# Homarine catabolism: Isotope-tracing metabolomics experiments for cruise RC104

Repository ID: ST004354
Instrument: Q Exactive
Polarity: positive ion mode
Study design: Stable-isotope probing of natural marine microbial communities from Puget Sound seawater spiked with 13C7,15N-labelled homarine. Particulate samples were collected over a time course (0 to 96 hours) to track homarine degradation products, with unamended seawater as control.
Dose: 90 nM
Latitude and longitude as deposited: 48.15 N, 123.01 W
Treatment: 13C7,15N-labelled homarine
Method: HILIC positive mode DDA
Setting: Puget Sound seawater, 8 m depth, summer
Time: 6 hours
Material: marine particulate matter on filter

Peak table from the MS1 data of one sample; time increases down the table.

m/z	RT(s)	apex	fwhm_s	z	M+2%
303.959	829	1.5e4	109	-	-
498.915	829	9.5e3	61	-	-
143.011	831	4.0e4	185	-	-
223.021	831	1.5e4	64	-	-
162.929	831	1.3e4	71	-	-
497.918	831	1.0e4	53	-	-
289.958	831	9.9e3	80	-	-
226.024	831	6.5e3	17	-	-
95.050	832	4.3e4	14	-	-
199.006	832	4.2e4	177	-	-
156.982	832	1.4e4	13	-	-
222.024	832	1.4e4	112	-	-
222.952	832	1.1e4	106	-	-
415.981	832	9.8e3	58	-	-
104.037	832	7.9e3	75	-	-
123.032	834	3.7e4	45	-	-
164.053	834	2.0e4	45	-	-
215.089	834	2.0e4	100	-	-
89.060	834	8.4e3	14	-	-
123.055	834	7.1e3	10	-	-
96.958	835	1.9e4	109	-	-
523.896	835	1.7e4	76	-	-
517.891	835	1.3e4	110	-	-
83.056	835	1.0e4	42	-	-
309.954	835	9.0e3	43	-	-
74.093	835	8.7e3	42	-	-
72.078	835	7.9e3	44	-	-
180.109	835	7.6e3	57	-	-
230.248	835	6.8e3	10	-	-
238.988	836	3.6e4	175	-	-
524.896	836	1.1e4	172	-	-
255.962	836	1.0e4	64	-	-
525.893	836	1.0e4	113	-	-
329.964	836	8.7e3	17	-	-
284.988	838	3.3e4	175	-	-
280.999	838	1.0e4	109	-	-
345.916	838	1.0e4	50	-	-
253.961	838	8.7e3	43	-	-
83.066	838	8.1e3	38	-	-
319.114	838	7.7e3	14	-	-
304.960	838	7.5e3	28	-	-
129.102	838	6.8e3	26	-	-
123.049	839	3.7e4	45	-	-
198.009	839	3.2e4	55	-	-
267.976	839	2.9e4	129	-	-
123.007	839	2.3e4	174	-	-
340.267	839	1.9e4	42	-	-
83.536	839	1.3e4	29	-	-
160.012	839	1.2e4	177	-	-
115.095	839	1.0e4	22	-	-
663.861	839	8.3e3	30	-	-
290.269	839	7.7e3	27	-	-
642.887	839	6.7e3	18	-	-
95.050	841	4.2e4	7	-	-
140.082	841	8.9e3	51	-	-
65.027	841	7.2e3	13	-	-
221.987	842	1.0e4	57	-	-
159.017	842	9.5e3	41	-	-
183.035	842	9.1e3	15	-	-
229.950	842	8.7e3	46	-	-
240.142	842	7.1e3	18	-	-
283.954	842	6.7e3	49	-	-
195.974	843	4.9e4	46	-	-
328.978	843	2.9e4	175	-	-
179.997	843	2.6e4	113	-	-
142.048	843	1.3e4	13	-	-
268.977	843	8.5e3	110	-	-
128.118	843	6.9e3	14	-	-
186.944	845	1.7e4	57	-	-
307.956	845	1.6e4	116	-	-
500.948	845	1.3e4	33	-	-
122.688	845	1.1e4	46	-	-
123.394	845	1.1e4	46	-	-
209.052	845	7.9e3	23	-	-
253.952	845	7.1e3	16	-	-
149.013	845	6.9e3	43	-	-
114.956	846	7.9e3	24	-	-
192.954	846	7.3e3	18	-	-
409.984	846	7.2e3	38	-	-
181.163	846	6.6e3	24	-	-
253.965	848	2.8e4	110	-	-
171.959	848	2.4e4	127	-	-
304.993	848	1.1e4	180	-	-
308.990	848	8.4e3	21	-	-
319.114	848	7.7e3	22	-	-
354.977	848	6.8e3	29	-	-
96.045	848	6.6e3	40	-	-
237.001	849	1.3e4	123	-	-
254.965	849	9.0e3	79	-	-
160.023	849	8.0e3	24	-	-
74.033	849	6.5e3	10	-	-
95.050	851	5.1e4	10	-	-
118.035	851	3.6e4	184	-	-
346.950	851	1.4e4	47	-	-
225.984	851	1.2e4	48	-	-
245.968	851	9.2e3	65	-	-
454.960	851	8.5e3	69	-	-
359.138	851	7.9e3	13	-	-
178.082	851	7.2e3	27	-	-
73.065	851	6.7e3	14	-	-
305.956	851	6.6e3	17	-	-
120.972	852	4.9e4	120	-	-
173.992	852	2.1e4	153	-	-
175.123	852	7.9e3	35	-	-
184.075	852	7.3e3	17	-	-
195.088	852	7.0e3	37	-	-
301.952	852	6.6e3	23	-	-
198.009	854	2.5e4	22	-	-
220.990	854	8.5e3	26	-	-
165.051	854	6.6e3	19	-	-
221.023	855	4.8e4	127	-	-
236.953	855	1.7e4	64	-	-
181.994	855	9.2e3	93	-	-
137.056	855	8.8e3	27	-	-
89.060	855	8.7e3	18	-	-
223.050	855	8.4e3	21	-	-
512.895	855	7.9e3	20	-	-
101.028	855	7.6e3	18	-	-
186.036	855	7.5e3	113	-	-
196.975	855	7.2e3	23	-	-
216.005	855	6.6e3	16	-	-
239.964	856	1.9e4	113	-	-
162.984	856	8.9e3	14	-	-
289.000	856	8.0e3	12	-	-
180.998	856	8.0e3	21	-	-
649.881	856	7.5e3	9	-	-
142.004	856	7.2e3	36	-	-
275.091	856	7.1e3	10	-	-
109.101	856	6.9e3	9	-	-
145.028	856	6.6e3	13	-	-
383.399	858	2.9e4	184	1	-
244.934	858	1.3e4	27	-	-
212.938	858	1.1e4	134	-	-
201.001	858	8.1e3	19	-	-
176.025	858	7.0e3	9	-	-
233.980	859	2.8e4	175	-	-
128.954	859	1.7e4	38	-	-
220.919	859	1.2e4	103	-	-
269.974	859	1.1e4	118	-	-
295.978	859	7.1e3	6	-	-
345.942	861	1.0e4	29	-	-
125.047	861	7.7e3	14	-	-
115.964	861	6.6e3	27	-	-
212.986	862	1.6e4	103	-	-
109.076	862	7.8e3	26	-	-
95.050	864	4.5e4	6	-	-
282.969	865	3.6e4	7	-	-
230.248	865	8.9e3	32	-	-
168.050	865	7.8e3	44	-	-
123.055	865	7.5e3	16	-	-
348.967	867	5.2e4	9	1	26
258.954	867	2.0e4	7	-	-
240.956	867	1.9e4	7	-	-
286.001	867	1.6e4	7	-	-
304.977	867	1.4e4	9	-	-
226.977	867	1.2e4	17	-	-
436.342	867	8.8e3	57	-	-
136.971	867	8.0e3	26	-	-
193.133	867	7.8e3	15	-	-
285.004	867	7.8e3	10	-	-
336.326	867	7.2e3	33	-	-
322.946	868	3.6e4	6	-	-
299.981	868	2.4e4	10	-	-
257.153	868	1.7e4	36	-	-
133.097	868	1.2e4	70	-	-
142.048	868	1.2e4	23	-	-
159.008	868	1.1e4	119	-	-
260.988	868	8.9e3	9	-	-
167.043	868	6.6e3	12	-	-
189.090	869	3.0e4	6	-	-
270.148	869	2.9e4	6	-	-
585.875	869	1.6e4	46	-	-
358.201	869	8.0e3	32	-	-
158.154	871	1.0e4	57	-	-
179.064	871	7.9e3	30	-	-
513.892	871	7.7e3	11	-	-
88.113	872	1.3e4	52	-	-
416.079	872	1.1e4	41	-	-
98.985	872	9.2e3	7	-	-
89.060	872	6.8e3	10	-	-
355.368	874	8.5e3	40	-	-
95.048	875	3.7e4	5	-	-
177.948	875	2.0e4	36	-	-
195.959	875	1.2e4	33	-	-
536.165	875	9.7e3	36	-	-
104.107	875	9.2e3	34	-	-
817.947	875	8.5e3	11	-	-
261.997	876	2.7e4	32	-	-
180.073	876	1.7e4	14	-	-
228.232	876	1.6e4	35	-	-
234.185	876	1.0e4	94	-	-
368.913	876	9.7e3	8	-	-
229.199	876	8.8e3	24	-	-
486.857	876	7.0e3	10	-	-
128.107	876	6.8e3	10	-	-
73.532	878	4.1e4	168	-	-
274.274	878	1.3e4	41	-	-
153.957	878	1.3e4	32	-	-
278.012	878	1.1e4	34	-	-
222.967	878	1.0e4	14	-	-
175.123	878	9.8e3	23	-	-
290.269	878	8.7e3	12	-	-
483.908	878	8.3e3	11	-	-
88.022	878	7.3e3	35	-	-
95.050	879	5.4e4	14	-	-
90.526	879	1.7e4	28	-	-
583.915	879	1.6e4	21	-	-
472.877	879	1.5e4	34	-	-
109.076	879	1.2e4	10	-	-
231.994	879	1.2e4	11	-	-
391.046	879	1.1e4	13	-	-
205.998	879	1.1e4	26	-	-
823.490	879	9.9e3	17	-	-
75.094	879	9.7e3	103	-	-
828.880	879	9.5e3	13	-	-
226.180	879	7.0e3	29	-	-
195.122	879	6.6e3	15	-	-
295.975	880	2.3e4	24	-	-
395.951	880	2.2e4	22	-	-
220.970	880	1.6e4	39	-	-
814.900	880	1.5e4	19	-	-
343.295	880	1.3e4	117	-	-
133.056	880	9.5e3	13	-	-
369.955	880	8.2e3	28	-	-
336.326	880	7.7e3	22	-	-
276.053	882	3.9e4	15	-	-
161.970	882	3.9e4	38	-	-
597.958	882	3.6e4	24	-	-
482.965	882	3.4e4	25	-	-
690.971	882	9.9e3	18	-	-
464.877	882	9.6e3	13	-	-
494.868	883	4.9e4	45	-	-
880.488	883	4.1e4	15	1	-
650.500	883	4.0e4	15	1	-
765.494	883	4.0e4	18	-	-
103.051	883	3.8e4	34	-	-
368.905	883	3.6e4	22	-	-
249.018	883	3.4e4	15	-	-
365.019	883	3.4e4	17	-	-
826.885	883	2.8e4	14	-	-
712.952	883	2.6e4	21	-	-
711.988	883	2.5e4	17	-	-
215.089	883	2.4e4	77	-	-
95.546	883	2.3e4	22	-	-
577.972	883	1.9e4	13	-	-
247.024	883	1.9e4	26	-	-
713.887	883	1.9e4	14	-	-
232.999	883	1.7e4	21	-	-
535.506	883	1.6e4	18	-	-
609.862	883	1.6e4	22	-	-
279.961	883	1.5e4	28	-	-
280.958	883	1.4e4	28	-	-
625.840	883	1.1e4	42	-	-
599.954	883	1.1e4	12	-	-
409.931	883	1.1e4	22	-	-
880.988	883	9.9e3	12	-	-
409.968	883	8.5e3	21	-	-
251.915	883	8.2e3	14	-	-
140.082	883	8.0e3	13	-	-
60.058	885	4.2e4	36	-	-
469.918	885	3.6e4	24	-	-
264.013	885	3.3e4	34	-	-
766.493	885	3.2e4	13	-	-
448.899	885	3.1e4	19	-	-
235.950	885	2.9e4	26	-	-
296.972	885	2.8e4	18	-	-
310.952	885	2.2e4	17	-	-
99.532	885	2.1e4	16	-	-
598.893	885	1.9e4	21	-	-
584.912	885	1.9e4	25	-	-
179.981	885	1.8e4	36	-	-
254.973	885	1.5e4	19	-	-
91.543	885	1.1e4	32	-	-
816.949	885	8.8e3	17	-	-
111.541	885	8.6e3	14	-	-
374.932	885	8.5e3	9	-	-
824.489	885	8.4e3	10	-	-
95.050	886	5.3e4	8	-	-
367.971	886	5.2e4	21	-	-
364.014	886	3.9e4	15	-	-
345.988	886	3.7e4	14	-	-
699.905	886	2.7e4	12	-	-
422.898	886	1.9e4	56	-	-
596.994	886	1.8e4	15	-	-
336.001	886	1.6e4	24	-	-
827.946	886	1.2e4	21	-	-
826.983	886	1.1e4	10	-	-
450.887	886	1.1e4	26	-	-
109.101	886	1.0e4	24	-	-
222.987	886	9.4e3	21	-	-
178.123	886	8.8e3	59	-	-
81.521	886	8.1e3	53	-	-
295.988	886	7.9e3	13	-	-
132.999	886	7.6e3	13	-	-
367.958	887	5.6e4	22	1	-
294.938	887	3.2e4	28	-	-
496.865	887	2.5e4	39	-	-
179.010	887	2.3e4	21	-	-
511.895	887	2.2e4	44	-	-
220.133	887	1.8e4	244	-	-
495.869	887	1.6e4	43	-	-
462.978	887	1.5e4	13	-	-
206.990	887	1.4e4	19	-	-
252.021	887	1.4e4	14	-	-
461.927	887	1.3e4	38	-	-
700.855	887	1.2e4	35	-	-
186.185	887	1.2e4	91	-	-
134.034	887	1.1e4	19	-	-
132.632	887	1.1e4	19	-	-
293.945	887	9.2e3	21	-	-
193.134	887	8.2e3	93	-	-
420.901	888	5.2e4	53	-	-
252.964	888	3.2e4	25	-	-
199.180	888	1.5e4	95	-	-
115.060	888	1.5e4	9	-	-
510.846	888	1.4e4	31	-	-
133.425	888	9.8e3	19	-	-
513.892	888	9.2e3	27	-	-
568.836	888	9.2e3	10	-	-
354.924	888	7.6e3	24	-	-
123.055	888	7.1e3	11	-	-
394.955	889	1.9e4	18	-	-
263.994	889	1.3e4	29	-	-
247.020	889	1.3e4	39	-	-
83.038	889	1.2e4	42	-	-
611.859	889	9.6e3	22	-	-
103.551	889	9.4e3	14	-	-
240.142	889	7.3e3	11	-	-
220.024	890	2.4e4	31	-	-
245.020	890	1.4e4	24	-	-
340.944	890	1.3e4	55	-	-
392.287	890	1.2e4	106	-	-
551.872	890	9.3e3	32	-	-
153.051	890	7.4e3	116	-	-
90.055	890	6.8e3	9	-	-
277.199	892	3.8e4	660	-	-
339.345	892	2.8e4	55	-	-
135.047	892	2.2e4	10	-	-
266.977	892	2.1e4	23	-	-
264.032	892	1.0e4	22	-	-
104.107	892	9.0e3	31	-	-
296.935	892	8.9e3	22	-	-
162.971	892	7.2e3	10	-	-
222.011	893	1.6e4	29	-	-
101.035	893	1.1e4	49	-	-
209.048	893	9.4e3	15	-	-
164.128	893	8.4e3	70	-	-
492.324	893	8.1e3	8	-	-
294.946	893	6.6e3	8	-	-
103.087	895	1.1e4	80	-	-
235.938	895	8.9e3	8	-	-
174.996	896	1.0e4	14	-	-
536.165	896	9.6e3	14	-	-
95.050	898	5.6e4	19	-	-
229.072	898	7.0e3	14	-	-
252.144	898	7.0e3	49	-	-
172.116	900	9.5e3	67	-	-
98.985	900	9.0e3	41	-	-
243.207	900	8.4e3	12	-	-
102.055	900	7.0e3	11	-	-
272.143	902	1.6e4	28	-	-
142.048	902	1.2e4	29	-	-
356.076	902	1.2e4	19	-	-
202.086	903	1.9e4	12	-	-
198.128	903	8.8e3	234	-	-
73.077	903	8.8e3	140	-	-
142.123	903	7.4e3	21	-	-
182.033	904	2.8e4	12	-	-
585.862	904	1.2e4	33	-	-
158.154	904	9.4e3	28	-	-
175.123	904	7.4e3	18	-	-
139.050	904	6.7e3	27	-	-
700.869	906	1.5e4	28	-	-
396.395	906	9.2e3	151	-	-
170.027	906	8.7e3	120	-	-
470.881	907	3.4e4	47	-	-
493.957	907	1.3e4	50	-	-
499.824	907	1.0e4	18	-	-
398.910	907	9.4e3	23	-	-
142.003	907	6.8e3	18	-	-
213.098	909	4.1e4	133	-	-
189.090	909	3.9e4	11	-	-
270.148	909	3.3e4	12	-	-
257.153	909	2.5e4	13	-	-
520.355	909	1.5e4	9	-	-
130.050	909	1.3e4	44	-	-
516.850	909	1.0e4	16	-	-
195.025	910	2.1e4	59	-	-
195.123	910	8.5e3	18	-	-
95.050	911	5.4e4	14	-	-
396.914	911	3.4e4	53	1	-
156.991	911	2.1e4	133	-	-
386.931	911	1.9e4	46	-	-
421.902	911	1.8e4	16	-	-
477.905	911	1.7e4	26	-	-
281.920	911	1.6e4	30	-	-
385.935	911	1.3e4	62	-	-
379.938	911	1.3e4	20	-	-
436.878	911	1.3e4	15	-	-
186.036	911	1.0e4	37	-	-
